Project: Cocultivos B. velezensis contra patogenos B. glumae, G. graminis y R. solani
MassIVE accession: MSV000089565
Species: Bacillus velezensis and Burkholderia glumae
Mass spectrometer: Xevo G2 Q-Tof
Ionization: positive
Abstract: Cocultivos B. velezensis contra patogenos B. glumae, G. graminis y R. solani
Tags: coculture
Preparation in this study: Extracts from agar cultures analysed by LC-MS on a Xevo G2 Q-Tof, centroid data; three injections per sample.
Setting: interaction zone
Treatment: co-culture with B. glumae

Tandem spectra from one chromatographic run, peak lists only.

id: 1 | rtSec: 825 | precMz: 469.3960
#m/z	norm. int.
172.0174	15
173.0243	13
197.9492	60
199.9501	10
215.9637	20
228.9142	47
230.9067	6
253.0973	6
261.8932	61
263.8973	11
266.0970	8
268.1033	15
278.0857	12
279.0954	6
280.1012	123
281.1025	19
314.0942	14
469.3961	1000
$$$$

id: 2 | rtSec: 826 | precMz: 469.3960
#m/z	norm. int.
116.0603	15
172.0154	22
173.0255	19
197.9503	85
215.9581	22
226.0530	17
228.9110	115
253.0932	23
261.8951	160
262.9053	29
263.8914	23
268.0995	27
278.0975	20
279.9078	14
280.1015	129
281.1043	71
314.0889	27
469.3963	1000
$$$$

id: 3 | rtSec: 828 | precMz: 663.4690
#m/z	norm. int.
327.0839	363
328.0864	49
383.1473	595
384.1506	120
439.2106	888
440.2136	239
495.2740	1000
496.2771	336
497.2799	40
551.3373	121
552.3417	45
$$$$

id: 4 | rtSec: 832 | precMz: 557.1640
#m/z	norm. int.
159.1209	34
170.0138	25
181.1228	54
207.0484	39
210.0386	30
212.0609	25
220.9667	30
223.0869	25
237.0714	29
269.0056	68
284.2947	33
285.0469	26
285.0663	57
288.0511	32
304.2690	33
366.1994	25
555.0212	48
557.1620	1000
$$$$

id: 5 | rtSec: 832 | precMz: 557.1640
#m/z	norm. int.
83.0509	36
153.1264	27
210.9579	34
242.0951	29
264.9791	42
266.1226	26
267.1203	33
268.1148	36
271.7027	28
281.1392	27
282.0599	28
285.0583	25
290.0988	28
358.0693	38
419.1820	39
518.2836	26
539.3771	103
557.1640	1000
$$$$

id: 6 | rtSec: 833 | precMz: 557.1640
#m/z	norm. int.
65.0399	69
118.0688	95
153.0591	73
185.1440	59
200.0711	73
204.0127	102
204.9847	59
208.0308	64
242.0856	59
270.9758	116
322.1403	90
323.1692	81
371.2591	62
426.2060	64
448.3761	83
539.3833	73
542.3798	95
557.1663	1000
$$$$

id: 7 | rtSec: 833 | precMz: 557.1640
#m/z	norm. int.
154.9833	76
192.1523	107
210.9615	64
214.1646	97
221.0993	64
248.0576	69
269.0351	94
312.0825	109
315.2631	120
317.3664	84
349.1821	71
365.8130	84
429.2707	66
432.7635	79
465.2448	89
533.2161	104
540.3688	66
557.1680	1000
$$$$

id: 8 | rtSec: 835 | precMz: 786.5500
#m/z	norm. int.
124.0909	1000
125.0931	40
327.0852	35
383.1483	156
439.2121	451
440.2160	100
495.2758	945
496.2791	257
551.3398	303
552.3430	99
607.4033	68
$$$$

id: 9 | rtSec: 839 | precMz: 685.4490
#m/z	norm. int.
97.1061	8
109.0998	6
131.0917	5
147.0713	9
156.9990	9
174.1301	5
348.1844	5
452.2143	6
465.2693	10
484.2749	7
494.3008	8
496.2553	7
496.3005	7
519.3198	7
530.2706	7
613.2639	6
658.5079	7
685.4487	1000
$$$$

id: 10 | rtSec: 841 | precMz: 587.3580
#m/z	norm. int.
170.0093	40
211.0457	33
223.0468	37
224.0557	81
225.0580	53
278.1021	93
280.1053	41
358.1656	53
373.1777	174
375.1765	48
385.1779	1000
386.1813	193
387.1772	336
388.1797	42
419.1667	614
420.1699	110
421.1655	278
422.1688	34
$$$$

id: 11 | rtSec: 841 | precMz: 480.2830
#m/z	norm. int.
170.0160	78
171.0257	114
172.0252	51
173.0232	32
224.0529	48
251.0905	95
253.0901	37
266.1033	304
267.1129	70
268.1023	108
276.0863	36
278.1029	1000
279.1069	168
280.1015	447
281.1071	34
312.0911	299
313.0981	47
314.0906	126
$$$$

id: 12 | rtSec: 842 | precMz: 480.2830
#m/z	norm. int.
169.0040	40
170.0167	77
171.0252	115
172.0237	49
173.0264	43
224.0538	39
251.0906	93
253.0909	35
266.1022	239
267.1171	53
268.1014	77
278.1026	1000
279.1077	171
280.1018	441
281.1067	34
312.0911	273
313.0958	41
314.0891	124
$$$$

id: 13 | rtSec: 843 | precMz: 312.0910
#m/z	norm. int.
79.0563	496
88.0772	303
91.0567	422
93.0694	606
102.9543	275
105.0739	303
107.0861	551
115.9614	588
117.9577	280
119.0885	458
137.9792	245
157.9886	245
170.0144	514
171.0273	1000
173.0200	435
253.0860	290
278.1085	868
279.1037	353
$$$$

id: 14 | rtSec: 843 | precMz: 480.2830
#m/z	norm. int.
170.0163	75
171.0259	110
172.0207	49
173.0260	36
224.0532	43
251.0917	105
253.0904	42
266.1020	159
267.1149	39
268.1027	50
276.0867	30
278.1028	1000
279.1081	162
280.1019	424
281.1049	32
312.0909	263
313.0958	35
314.0897	130
$$$$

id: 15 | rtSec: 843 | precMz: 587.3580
#m/z	norm. int.
170.0101	42
171.0246	32
223.0451	33
224.0542	71
225.0581	42
278.1028	64
358.1663	58
373.1778	72
375.1774	31
385.1777	1000
386.1805	199
387.1767	359
388.1779	32
419.1671	575
420.1701	109
421.1649	242
$$$$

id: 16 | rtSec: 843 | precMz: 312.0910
#m/z	norm. int.
79.0566	598
91.0587	513
102.9518	400
105.0723	922
107.0894	705
115.9573	891
117.9593	331
117.9889	331
142.9933	418
143.9776	422
169.0033	434
170.0174	391
171.0281	1000
173.0227	438
224.0376	469
224.0606	495
251.0891	528
278.1047	343
$$$$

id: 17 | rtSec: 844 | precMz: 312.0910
#m/z	norm. int.
79.0573	216
91.0580	354
105.0725	300
106.0907	190
107.0882	736
109.1106	160
115.9594	371
116.9819	177
143.9743	170
155.9983	211
169.0128	259
170.0135	426
171.0300	1000
172.0242	458
173.0395	283
222.0349	170
278.0953	390
280.1016	256
$$$$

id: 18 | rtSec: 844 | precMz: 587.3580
#m/z	norm. int.
170.0116	38
223.0431	42
224.0534	72
278.1030	44
358.1652	42
373.1779	57
383.1631	33
385.1772	1000
386.1816	175
387.1775	327
388.1794	38
419.1667	485
420.1695	91
421.1638	198
$$$$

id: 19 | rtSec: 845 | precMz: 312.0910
#m/z	norm. int.
79.0588	222
91.0569	350
105.0731	448
107.0895	800
115.9582	1000
117.9707	392
127.9723	220
142.9963	335
155.9907	346
158.0062	303
170.0136	590
170.0251	233
171.0142	474
171.0299	320
172.0265	465
173.0257	535
197.0430	366
278.1006	210
$$$$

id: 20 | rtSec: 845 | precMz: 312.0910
#m/z	norm. int.
77.0420	375
79.0596	329
102.9516	388
107.0898	431
115.9595	1000
117.9863	219
148.9392	516
157.0126	248
169.0138	281
170.0193	413
171.0273	927
172.0119	286
195.0253	254
224.0547	262
251.0896	281
278.0982	252
279.1110	254
280.0962	346
$$$$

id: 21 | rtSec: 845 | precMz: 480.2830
#m/z	norm. int.
169.0073	33
170.0174	93
171.0256	91
172.0218	49
224.0529	38
251.0911	103
266.1021	57
278.1032	1000
279.1080	172
280.1022	417
281.1057	47
312.0918	248
313.0948	37
314.0903	108
$$$$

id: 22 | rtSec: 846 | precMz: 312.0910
#m/z	norm. int.
79.0554	409
91.0600	358
107.0894	429
115.9589	341
117.9892	289
128.9771	323
140.9817	259
143.9855	259
154.9967	414
156.9924	369
169.0057	562
170.0186	496
171.0260	1000
172.0065	263
173.0217	446
173.0343	279
278.1013	417
280.1064	474
$$$$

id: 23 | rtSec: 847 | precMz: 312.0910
#m/z	norm. int.
79.0577	230
91.0578	484
105.0733	375
107.0883	351
108.0900	162
115.9596	257
131.0900	206
140.9842	138
142.9979	180
143.9832	257
156.9891	228
157.9940	165
170.0194	401
171.0253	1000
172.0152	141
173.0137	140
173.0284	265
278.1046	230
$$$$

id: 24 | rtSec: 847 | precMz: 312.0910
#m/z	norm. int.
77.0413	289
79.0557	319
91.0569	471
105.0742	566
107.0901	754
116.9778	443
117.9914	371
130.9906	350
143.0009	291
154.9983	291
169.0141	347
170.0013	281
170.0205	364
171.0244	1000
172.0313	273
173.0222	527
278.0984	576
280.1006	336
$$$$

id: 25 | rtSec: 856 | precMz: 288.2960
#m/z	norm. int.
70.0657	150
88.0789	1000
102.0942	59
106.0892	580
107.0905	65
115.0475	51
178.9699	76
191.9836	85
192.9902	88
199.0127	89
205.0264	113
206.0167	81
207.0012	48
242.2507	67
244.2725	59
248.9946	138
250.9797	104
288.2986	286
$$$$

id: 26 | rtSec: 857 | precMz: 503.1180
#m/z	norm. int.
73.0508	54
147.0703	522
148.0707	45
149.0502	270
221.0927	40
248.9964	124
265.0250	315
266.0258	62
267.0186	45
281.0564	1000
282.0595	208
283.0378	44
283.0558	90
320.1465	43
326.9734	351
327.9644	56
328.9779	40
341.0193	42
$$$$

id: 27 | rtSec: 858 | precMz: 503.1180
#m/z	norm. int.
73.0503	70
147.0702	431
149.0494	276
150.0552	35
221.0882	38
248.9948	186
250.9895	42
265.0246	350
266.0207	106
267.0099	30
281.0580	1000
282.0574	288
283.0527	137
320.1512	40
326.9753	297
327.9722	64
$$$$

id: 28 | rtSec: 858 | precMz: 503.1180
#m/z	norm. int.
73.0494	75
131.0374	64
147.0703	445
148.0734	99
149.0502	174
207.0415	58
221.0876	64
248.9930	106
249.9943	49
265.0266	201
281.0586	1000
282.0541	259
283.0554	114
299.0705	50
320.1508	48
326.9745	211
327.9697	102
328.9630	68
$$$$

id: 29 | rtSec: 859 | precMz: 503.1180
#m/z	norm. int.
73.0490	122
147.0703	453
148.0716	43
149.0486	184
151.0470	58
248.9946	146
249.9930	66
265.0258	353
266.0268	91
281.0575	1000
282.0589	272
283.0553	91
300.0787	59
320.1560	65
326.9736	417
327.9785	62
328.9710	47
487.3048	52
$$$$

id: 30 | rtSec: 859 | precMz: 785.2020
#m/z	norm. int.
124.0894	15
439.2174	10
495.2788	11
783.2043	57
785.1979	1000
$$$$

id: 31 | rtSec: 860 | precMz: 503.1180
#m/z	norm. int.
73.0485	165
147.0687	537
149.0484	271
248.9995	195
252.9485	53
265.0276	313
267.0139	121
281.0566	1000
282.0627	196
283.0527	167
320.1307	56
320.1490	171
326.9730	395
327.9734	80
332.1295	77
332.1528	77
342.0263	55
366.1359	61
$$$$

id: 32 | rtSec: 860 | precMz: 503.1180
#m/z	norm. int.
73.0497	65
147.0701	538
149.0509	396
197.0323	75
207.0380	55
248.9977	61
265.0266	320
266.0247	75
267.0176	157
281.0559	1000
282.0614	149
283.0453	58
283.0743	51
302.0995	68
320.1501	126
326.9749	188
327.9718	50
332.1610	66
$$$$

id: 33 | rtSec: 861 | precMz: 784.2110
#m/z	norm. int.
124.0909	8
551.3297	9
782.2043	29
784.2001	1000
$$$$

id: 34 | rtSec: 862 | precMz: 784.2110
#m/z	norm. int.
244.2669	18
495.2779	21
551.3423	9
617.3151	13
677.9199	11
699.4034	17
699.8793	12
728.3522	13
782.1834	14
782.2126	59
784.1998	1000
$$$$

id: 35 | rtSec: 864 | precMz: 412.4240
#m/z	norm. int.
107.0882	45
116.9797	34
159.0277	152
171.0281	102
205.0175	43
212.2431	238
213.2462	53
227.2050	104
230.2541	1000
231.2580	134
$$$$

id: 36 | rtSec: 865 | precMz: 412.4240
#m/z	norm. int.
159.0280	93
171.0271	64
205.0181	30
212.2429	233
213.2463	37
227.2050	81
230.2538	1000
231.2574	125
$$$$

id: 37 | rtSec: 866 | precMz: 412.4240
#m/z	norm. int.
159.0278	64
171.0253	78
205.0134	32
212.2435	234
227.2085	99
230.2543	1000
231.2556	116
$$$$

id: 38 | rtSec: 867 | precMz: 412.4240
#m/z	norm. int.
95.0891	34
159.0275	71
171.0280	74
212.2430	230
213.2436	40
227.2059	103
230.2540	1000
231.2590	110
$$$$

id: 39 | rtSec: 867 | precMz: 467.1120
#m/z	norm. int.
67.0556	42
81.0741	82
88.0205	38
116.1052	58
175.0449	38
199.1379	42
201.2418	93
266.1909	45
270.2551	67
270.2898	74
298.3119	88
299.3219	88
308.6901	67
343.2120	106
367.3000	40
385.1916	51
400.2331	42
467.1126	1000
$$$$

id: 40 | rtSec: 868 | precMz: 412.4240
#m/z	norm. int.
159.0264	60
171.0267	71
205.0176	40
212.2431	212
227.2067	138
230.2538	1000
231.2581	108
$$$$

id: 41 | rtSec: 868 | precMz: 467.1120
#m/z	norm. int.
95.0886	27
116.0526	25
133.1080	23
134.0646	25
139.0536	27
160.9898	24
172.1241	31
174.1394	39
198.2392	45
199.1675	28
242.1161	26
255.0814	24
269.2715	25
298.3186	71
327.3066	24
412.2341	24
420.3357	28
467.1144	1000
$$$$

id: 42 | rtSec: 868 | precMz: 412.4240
#m/z	norm. int.
107.0896	31
159.0258	53
171.0276	62
205.0166	32
212.2421	187
227.2021	95
230.2534	1000
231.2569	107
$$$$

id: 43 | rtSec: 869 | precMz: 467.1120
#m/z	norm. int.
109.1051	21
121.1051	30
141.9862	27
144.0835	23
144.9972	24
173.1362	21
199.1765	24
205.0162	46
224.0554	22
232.0865	22
240.2388	44
291.0306	24
299.3131	23
341.4241	20
389.2268	28
420.1676	24
458.1599	48
467.1132	1000
$$$$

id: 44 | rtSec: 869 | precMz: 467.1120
#m/z	norm. int.
120.0404	30
127.0975	30
133.1066	28
175.1167	31
226.0578	44
228.1480	40
229.1428	30
252.0907	32
255.2153	30
256.1338	35
269.2584	82
270.3014	28
286.2590	38
298.3163	56
387.1844	28
393.2476	27
448.1436	27
467.1112	1000
$$$$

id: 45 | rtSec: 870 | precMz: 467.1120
#m/z	norm. int.
121.1070	41
125.1038	63
129.9776	71
142.9419	73
151.1389	55
175.1552	40
189.1665	66
205.1257	46
208.1754	41
247.1824	43
266.2048	43
278.1053	52
294.2515	40
320.8326	44
332.2480	43
398.2271	55
427.1704	46
467.1097	1000
$$$$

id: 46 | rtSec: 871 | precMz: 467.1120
#m/z	norm. int.
77.0397	89
79.0609	113
125.0604	55
131.1121	60
133.1049	62
139.0621	55
148.1169	94
173.1352	53
210.0200	65
210.1462	86
227.2150	53
240.2411	120
268.1413	106
268.2628	86
278.1076	55
354.2269	58
384.1450	72
467.1066	1000
$$$$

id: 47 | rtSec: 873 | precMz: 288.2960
#m/z	norm. int.
70.0667	528
71.0877	162
83.0623	46
88.0791	1000
90.9668	48
98.1062	58
106.0890	498
107.0578	45
136.9781	54
183.0422	59
206.1371	51
222.9451	49
248.9883	51
250.9869	79
260.1421	49
270.2932	305
272.2839	46
288.2993	769
$$$$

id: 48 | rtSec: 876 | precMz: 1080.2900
#m/z	norm. int.
1078.3041	12
1080.2839	1000
$$$$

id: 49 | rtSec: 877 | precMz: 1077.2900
#m/z	norm. int.
1076.3066	21
1077.2832	1000
$$$$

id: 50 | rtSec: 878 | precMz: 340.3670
#m/z	norm. int.
71.0567	101
74.0674	79
83.0563	51
83.0903	128
86.0636	47
88.0791	513
97.1036	44
102.0969	277
114.0962	52
121.1044	49
123.1239	59
170.0984	56
186.1915	81
210.9671	67
214.2180	44
242.2575	135
243.2646	83
340.3669	1000
$$$$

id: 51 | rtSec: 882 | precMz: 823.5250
#m/z	norm. int.
308.0694	26
325.0993	41
420.2021	23
425.1454	18
437.2244	38
487.1436	195
488.1500	40
532.3260	24
549.3560	22
599.2711	351
600.2719	106
711.3969	529
712.4018	188
713.4009	24
823.5249	1000
$$$$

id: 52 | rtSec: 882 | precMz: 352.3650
#m/z	norm. int.
86.1000	333
87.1046	13
112.0803	17
140.1138	14
142.1258	18
156.1445	22
225.0939	12
352.3648	1000
$$$$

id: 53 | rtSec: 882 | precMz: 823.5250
#m/z	norm. int.
325.0950	25
420.1947	19
425.1449	17
437.2266	22
487.1461	179
488.1486	36
532.3301	26
549.3586	16
599.2738	335
600.2794	94
601.2776	28
711.3989	493
712.4000	206
713.4039	27
823.5254	1000
$$$$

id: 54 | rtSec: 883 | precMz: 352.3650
#m/z	norm. int.
84.0858	13
86.1001	274
140.1114	17
156.1441	12
352.3651	1000
$$$$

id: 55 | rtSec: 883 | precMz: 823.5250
#m/z	norm. int.
308.0721	33
325.0969	21
420.1960	25
437.2313	25
469.1410	22
487.1446	223
488.1494	62
532.3234	21
549.3478	23
599.2728	400
600.2708	127
601.2720	20
711.3961	516
712.4021	175
713.4024	19
823.5244	1000
$$$$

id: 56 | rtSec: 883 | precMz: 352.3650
#m/z	norm. int.
86.1003	300
87.1021	18
140.1116	12
142.1260	14
156.1434	22
170.1592	10
352.3654	1000
$$$$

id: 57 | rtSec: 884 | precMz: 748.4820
#m/z	norm. int.
534.3019	181
535.3076	67
536.3040	69
546.3005	194
547.3127	151
548.3045	86
580.2902	1000
581.2952	433
582.2898	468
583.2919	51
$$$$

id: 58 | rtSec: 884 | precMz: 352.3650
#m/z	norm. int.
86.1000	281
87.1015	23
140.1125	9
142.1259	24
156.1422	12
170.1622	10
352.3650	1000
$$$$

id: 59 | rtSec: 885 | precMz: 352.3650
#m/z	norm. int.
86.0997	265
87.1027	12
112.0796	17
140.1085	12
156.1460	19
352.3656	1000
$$$$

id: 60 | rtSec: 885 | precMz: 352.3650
#m/z	norm. int.
84.0842	15
86.1002	290
87.1025	17
140.1124	13
156.1437	22
352.3650	1000
$$$$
